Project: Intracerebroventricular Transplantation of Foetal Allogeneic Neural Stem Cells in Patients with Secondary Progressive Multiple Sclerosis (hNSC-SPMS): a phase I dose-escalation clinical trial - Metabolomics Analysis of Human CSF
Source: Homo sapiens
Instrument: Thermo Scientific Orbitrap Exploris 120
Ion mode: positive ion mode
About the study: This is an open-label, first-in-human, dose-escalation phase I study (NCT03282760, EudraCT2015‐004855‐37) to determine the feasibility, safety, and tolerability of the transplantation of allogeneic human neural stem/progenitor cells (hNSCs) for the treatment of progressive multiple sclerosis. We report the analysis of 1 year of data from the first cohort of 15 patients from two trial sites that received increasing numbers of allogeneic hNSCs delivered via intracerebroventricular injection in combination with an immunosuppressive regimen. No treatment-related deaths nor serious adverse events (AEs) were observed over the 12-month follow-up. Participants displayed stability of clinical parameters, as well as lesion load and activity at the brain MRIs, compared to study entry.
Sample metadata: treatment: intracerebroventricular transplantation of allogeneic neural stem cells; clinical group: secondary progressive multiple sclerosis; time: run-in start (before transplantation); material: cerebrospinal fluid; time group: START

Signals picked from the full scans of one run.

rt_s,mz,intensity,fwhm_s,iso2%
36,82.5372,1.4e8,2,-
36,151.0353,2.4e7,2,14
36,83.0378,1.6e7,3,-
36,83.0385,7.4e6,2,5
36,241.9997,6.5e6,2,28
36,123.0405,4.5e6,2,13
36,95.0440,4.2e6,3,-
36,265.0157,3.7e6,2,27
36,94.5468,2.0e6,2,-
36,71.5294,1.5e6,2,-
36,129.0202,1.5e6,1,4
36,91.5425,1.2e6,3,-
36,89.5451,1.1e6,2,-
36,169.0458,1.0e6,2,-
36,146.0299,7.6e5,2,18
36,128.0194,1.1e7,2,14
36,110.0089,6.9e6,2,13
36,102.5529,5.8e6,2,-
36,152.0361,3.0e6,2,6
36,223.9890,2.2e6,2,25
36,100.0246,1.8e6,2,13
36,92.0402,1.8e6,2,-
36,72.0278,1.6e6,2,-
36,84.0377,1.2e6,2,-
36,82.0140,1.1e6,2,14
37,147.1128,1.8e6,2,-
37,74.0964,9.5e5,3,-
37,318.9374,1.5e6,1,25
37,268.9605,8.8e5,1,-
38,386.9249,1.0e6,1,32
38,454.9125,8.4e5,1,26
38,272.9445,7.1e6,2,15
38,204.9570,3.2e6,2,15
38,408.9194,4.1e6,2,12
38,340.9319,3.9e6,2,15
38,476.9069,3.2e6,2,13
39,544.8945,3.0e6,2,10
39,612.8819,2.5e6,2,13
39,680.8693,2.2e6,2,14
39,748.8568,2.0e6,2,15
39,691.8666,1.8e6,2,-
39,816.8445,1.7e6,2,14
39,759.8538,1.6e6,1,-
39,485.1127,1.3e6,4,20
39,884.8317,1.2e6,2,19
39,895.8288,9.0e5,1,-
39,623.8792,8.9e5,1,-
39,929.8226,8.2e5,1,-
39,634.8764,1.9e7,1,3
39,566.8889,1.8e7,2,4
39,702.8639,1.7e7,1,3
39,770.8513,1.3e7,1,4
39,838.8386,9.5e6,1,-
39,668.8703,6.1e6,1,-
39,906.8263,6.1e6,1,-
39,736.8577,5.6e6,1,-
39,804.8450,4.2e6,1,-
39,872.8324,3.0e6,1,-
39,600.8827,2.6e6,1,-
39,353.2663,1.9e6,3,-
39,725.8604,1.6e6,2,-
39,559.1316,1.6e6,4,27
39,974.8136,1.5e6,1,-
39,771.3528,1.5e6,1,-
39,793.8477,1.4e6,1,12
39,703.3656,1.3e6,1,-
39,827.8417,1.2e6,1,-
39,737.3594,1.2e6,1,-
39,676.8569,1.2e6,1,-
39,669.3720,1.2e6,1,-
39,657.8729,1.2e6,1,-
39,861.8351,1.1e6,1,-
39,710.8508,1.1e6,1,-
39,744.8445,1.0e6,1,-
39,582.8629,9.1e5,1,-
39,778.8382,9.0e5,1,-
39,642.8634,9.0e5,1,-
39,812.8318,8.2e5,1,-
39,226.9514,1.1e8,2,1
39,90.9768,3.3e7,2,-
39,430.9138,3.1e7,2,3
39,362.9264,2.8e7,2,2
39,158.9641,2.5e7,2,1
39,498.9014,2.1e7,2,3
39,294.9390,9.6e6,2,2
39,425.2148,6.7e6,4,3
39,242.9255,4.3e6,2,-
39,446.8878,2.1e6,1,-
39,378.9004,1.6e6,2,-
39,288.9222,1.2e6,2,-
39,514.8753,1.1e6,1,-
39,633.1505,1.0e6,4,33
39,270.9777,9.9e5,2,-
39,650.8504,9.6e5,1,-
39,220.9345,8.6e5,2,-
39,420.8851,9.1e6,1,-
39,556.8601,6.2e6,1,-
39,135.0029,9.8e5,2,-
40,216.9227,4.1e7,1,32
40,352.8976,7.5e6,1,-
